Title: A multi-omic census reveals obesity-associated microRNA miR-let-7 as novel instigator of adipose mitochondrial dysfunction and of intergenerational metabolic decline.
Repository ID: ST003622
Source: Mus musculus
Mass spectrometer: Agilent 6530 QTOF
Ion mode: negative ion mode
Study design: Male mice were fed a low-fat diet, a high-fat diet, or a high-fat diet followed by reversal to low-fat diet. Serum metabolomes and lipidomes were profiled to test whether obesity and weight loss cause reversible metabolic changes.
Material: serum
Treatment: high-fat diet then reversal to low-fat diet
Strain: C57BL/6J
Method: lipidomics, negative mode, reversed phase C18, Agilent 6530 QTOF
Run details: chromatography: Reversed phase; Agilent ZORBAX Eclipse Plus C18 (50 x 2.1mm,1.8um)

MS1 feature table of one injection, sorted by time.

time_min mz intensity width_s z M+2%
10.95 396.990 1.1e3 11 - -
10.97 101.001 2.1e3 11 - -
10.97 554.012 1.1e3 22 - -
10.97 271.087 1.1e3 4 - -
10.97 159.080 2.3e3 24 - -
10.97 441.002 2.0e3 38 - -
10.97 288.017 2.0e3 4 - -
10.97 602.978 1.8e3 50 - -
10.97 142.120 1.3e3 7 - -
10.97 160.060 1.2e3 5 - -
10.98 225.027 1.9e3 18 - -
10.98 282.979 1.6e3 16 - -
10.98 297.085 1.5e3 8 - -
10.98 308.003 1.4e3 32 - -
10.98 239.004 1.4e3 15 - -
10.98 415.307 1.3e3 11 - -
10.98 382.138 1.1e3 15 - -
10.99 155.030 1.7e3 5 - -
10.99 401.138 1.5e3 25 - -
10.99 895.001 1.1e3 26 - -
10.99 693.015 1.1e3 26 - -
11.00 240.100 1.7e3 8 - -
11.00 553.028 1.2e3 14 - -
11.01 217.126 2.3e3 9 - -
11.01 202.036 1.6e3 11 - -
11.02 482.153 1.8e3 28 - -
11.02 155.008 3.2e3 5 - -
11.02 949.007 1.3e3 6 1 -
11.02 629.023 1.1e3 4 - -
11.02 944.868 1.1e3 4 - -
11.03 948.899 1.4e3 6 1 -
11.04 635.033 1.3e3 14 - -
11.04 663.024 1.1e3 7 - -
11.04 271.092 1.1e3 10 - -
11.05 239.000 1.6e3 2 - -
11.05 483.137 1.1e3 8 - -
11.06 101.022 1.7e3 7 - -
11.06 974.914 1.2e3 4 - -
11.07 387.205 2.4e3 4 - -
11.07 367.010 1.4e3 3 - -
